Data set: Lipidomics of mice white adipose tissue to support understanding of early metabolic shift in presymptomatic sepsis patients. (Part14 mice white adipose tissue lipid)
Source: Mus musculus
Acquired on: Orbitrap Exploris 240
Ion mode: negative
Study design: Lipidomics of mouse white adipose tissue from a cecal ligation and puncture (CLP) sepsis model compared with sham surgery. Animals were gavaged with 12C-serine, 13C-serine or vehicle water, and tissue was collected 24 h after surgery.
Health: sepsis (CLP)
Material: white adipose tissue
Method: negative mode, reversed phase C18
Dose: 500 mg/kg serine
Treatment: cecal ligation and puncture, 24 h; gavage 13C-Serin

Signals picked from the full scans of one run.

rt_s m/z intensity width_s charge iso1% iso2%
136 717.104 5.1e5 4 1 64 53
136 300.026 3.7e5 4 - - -
136 466.071 3.4e5 4 1 18 32
136 464.074 3.2e5 3 - - -
136 221.025 2.9e5 16 - - -
136 1045.172 1.8e5 3 1 52 -
136 476.100 1.7e5 4 - - -
136 517.241 1.7e5 5 - - -
136 655.976 8.1e5 4 1 51 60
136 414.058 3.7e5 6 1 25 93
136 431.032 3.1e5 7 1 33 24
136 599.059 1.7e5 3 - - -
137 785.092 1.0e6 3 1 54 -
137 637.049 5.1e5 4 1 65 50
137 707.076 4.8e5 4 1 63 87
137 734.095 4.4e5 4 1 70 55
137 537.114 4.1e5 3 1 43 25
137 645.947 2.8e5 3 1 43 82
137 680.058 2.5e5 6 1 53 -
138 651.105 1.2e6 4 1 52 17
138 816.021 5.8e5 4 1 56 48
138 573.089 2.5e5 4 1 49 -
138 600.109 2.1e5 3 1 57 -
138 672.005 1.0e6 3 1 50 75
138 653.080 9.6e5 3 1 56 31
138 682.035 7.6e5 3 1 34 26
138 805.993 7.3e5 4 1 65 81
138 219.845 4.8e5 6 - - -
138 787.066 4.8e5 4 1 63 67
138 256.955 4.3e5 5 - - -
138 221.842 3.7e5 4 - - -
138 215.868 3.2e5 7 - - -
138 683.058 2.5e5 3 - - -
138 701.981 2.3e5 3 1 36 69
138 660.001 2.3e5 4 - - -
138 493.242 2.2e5 7 1 30 -
138 217.866 1.9e5 6 - - -
138 797.961 1.8e5 3 1 56 43
138 691.953 1.7e5 3 1 51 94
138 795.964 1.6e5 3 - - -
139 210.950 5.2e5 7 - - -
139 670.030 3.4e5 6 1 64 -
139 661.978 2.8e5 3 1 55 87
139 205.840 2.7e5 5 - - -
139 207.837 2.5e5 6 - - -
139 480.150 2.4e5 3 1 30 -
139 341.049 2.1e5 4 - - -
139 299.002 2.0e5 5 - - -
139 518.124 1.6e5 3 - - -
139 229.874 1.6e5 6 - - -
141 549.089 9.2e5 3 - - -
141 583.986 6.4e5 2 - - -
141 595.015 4.5e5 2 - - -
141 608.987 4.4e5 2 - - -
142 524.112 1.4e6 3 1 38 -
142 227.492 4.1e5 7 - - -
143 462.074 1.3e6 3 - - -
143 203.074 1.3e6 4 - - -
143 201.071 7.6e5 4 - - -
143 227.496 7.4e5 3 - - -
143 551.148 6.7e5 5 - - -
144 371.066 9.4e5 5 - - -
144 684.338 8.2e5 6 - - -
144 502.084 5.3e5 8 - - -
144 513.114 3.2e5 7 - - -
144 249.978 1.3e6 5 - - -
144 379.158 1.1e6 5 - - -
144 231.932 8.3e5 3 - - -
144 443.074 8.2e5 7 - - -
144 353.200 8.2e5 3 - - -
144 242.943 7.5e5 5 - - -
144 718.448 6.8e5 3 - - -
144 320.886 5.2e5 6 - - -
144 219.892 4.8e5 5 - - -
144 377.272 4.4e5 3 - - -
144 248.900 3.6e5 4 - - -
145 235.926 1.3e6 5 - - -
145 725.425 1.2e6 5 - - -
145 291.200 1.2e6 5 - - -
145 221.025 9.5e5 3 - - -
145 538.147 9.3e5 3 - - -
145 293.179 7.9e5 3 - - -
145 959.659 7.5e5 3 - - -
145 305.215 6.7e5 4 - - -
145 539.149 6.5e5 3 - - -
145 607.137 5.7e5 5 - - -
145 288.937 5.5e5 8 - - -
145 440.888 4.3e5 8 - - -
145 425.163 4.0e5 3 - - -
145 205.988 3.8e5 4 - - -
145 343.994 3.3e5 3 - - -
145 415.134 2.3e5 5 - - -
145 444.068 1.2e6 6 - - -
145 309.174 9.4e5 4 - - -
145 647.447 8.8e5 3 - - -
145 521.083 6.4e5 5 1 52 -
145 225.897 5.3e5 6 - - -
145 229.921 5.0e5 5 - - -
145 600.119 4.9e5 4 - - -
145 455.259 4.8e5 4 - - -
145 397.226 3.9e5 3 - - -
145 221.889 3.6e5 7 - - -
145 834.354 3.3e5 4 - - -
145 669.105 2.8e5 3 - - -
146 474.183 8.1e5 5 1 35 32
146 215.868 7.3e5 5 - - -
146 239.949 5.4e5 6 - - -
146 219.846 5.4e5 4 - - -
146 731.067 5.0e5 3 - - -
146 686.336 4.8e5 6 1 69 -
146 241.946 3.3e5 3 - - -
146 709.073 2.5e5 4 - - -
147 217.866 5.5e5 5 - - -
147 299.026 4.5e5 6 - - -
147 707.077 3.8e5 5 - - -
147 431.033 4.2e5 3 - - -
147 310.858 1.6e5 3 - - -
147 787.092 1.5e5 4 - - -
148 415.094 5.4e5 6 - - -
148 575.109 4.4e5 5 1 42 -
148 571.112 1.8e5 3 - - -
149 599.060 6.0e5 7 1 58 49
149 785.092 2.3e5 3 - - -
149 652.043 2.2e5 3 - - -
149 294.885 1.6e5 7 - - -
149 491.090 1.5e5 4 - - -
149 409.163 1.5e5 2 - - -
149 623.089 3.0e5 3 1 50 31
149 642.015 1.8e5 3 - - -
150 606.038 2.9e5 6 1 54 28
151 577.084 3.1e5 11 1 46 -
151 596.010 4.0e5 9 1 44 52
151 547.092 3.1e5 3 1 39 28
151 566.017 2.1e5 4 1 34 49
151 402.059 1.6e5 4 1 21 91
152 788.026 1.6e5 5 1 56 41
153 419.180 4.0e5 5 1 29 -
155 585.981 1.5e5 8 - - -
157 607.059 1.0e6 4 1 44 30
157 625.983 6.1e5 4 1 43 60
157 615.955 4.3e5 4 1 48 96
157 636.012 2.5e5 5 1 45 34
157 299.002 1.9e5 26 - - -
159 547.092 2.3e5 5 1 35 -
159 468.150 2.5e5 4 1 24 63
159 504.129 1.5e5 5 1 27 87
160 428.074 3.0e5 6 1 18 84
160 680.057 2.5e5 6 1 60 -
161 466.090 6.9e5 4 1 27 91
161 476.119 2.8e5 4 1 25 62
161 470.084 1.9e5 4 1 26 -
162 785.093 5.6e5 3 1 55 33
162 805.993 2.4e5 4 1 63 73
163 493.242 2.2e5 25 - - -
166 438.139 2.8e5 4 1 22 59
166 474.116 1.7e5 4 1 24 -
167 205.840 4.1e5 25 - - -
167 207.837 4.1e5 25 - - -
169 221.842 4.1e5 25 - - -
169 660.000 3.3e5 5 1 63 100
169 341.049 2.5e5 23 - - -
169 670.028 1.0e6 5 1 54 65
169 651.104 8.0e5 5 1 57 38
169 680.057 5.8e5 5 1 51 35
169 419.180 2.7e5 5 1 24 -
169 229.874 1.6e5 27 - - -
170 219.845 6.2e5 25 - - -
171 256.955 5.1e5 27 - - -
172 210.950 6.0e5 26 - - -
172 209.834 1.5e5 24 - - -
173 232.764 2.7e5 30 - - -
175 769.995 6.8e5 8 - - -
175 742.052 4.7e5 8 - - -
175 732.023 4.5e5 7 1 72 -
175 798.026 2.7e5 3 - - -
175 730.119 5.4e5 7 - - -
175 769.128 3.9e5 7 - - -
175 758.074 3.7e5 8 - - -
175 759.022 3.5e5 8 - - -
175 750.043 3.3e5 8 1 59 -
175 752.081 3.1e5 8 - - -
175 806.058 2.7e5 7 1 55 -
175 741.135 2.6e5 3 1 62 -
175 255.770 2.4e5 6 - - -
175 700.124 2.4e5 7 1 60 -
175 753.043 2.3e5 7 - - -
175 1333.206 2.0e5 5 - - -
175 234.761 1.7e5 29 - - -
176 203.074 6.6e5 5 - - -
176 201.071 3.7e5 5 - - -
176 812.034 3.3e5 7 - - -
176 767.053 3.0e5 8 - - -
176 672.150 2.9e5 7 1 65 -
176 227.492 2.5e5 5 - - -
176 756.037 1.9e5 4 - - -
176 326.188 1.5e5 5 - - -
176 230.766 1.4e5 32 - - -
177 771.992 9.9e5 7 1 51 55
177 709.078 7.5e5 5 1 53 -
177 794.030 7.0e5 8 - - -
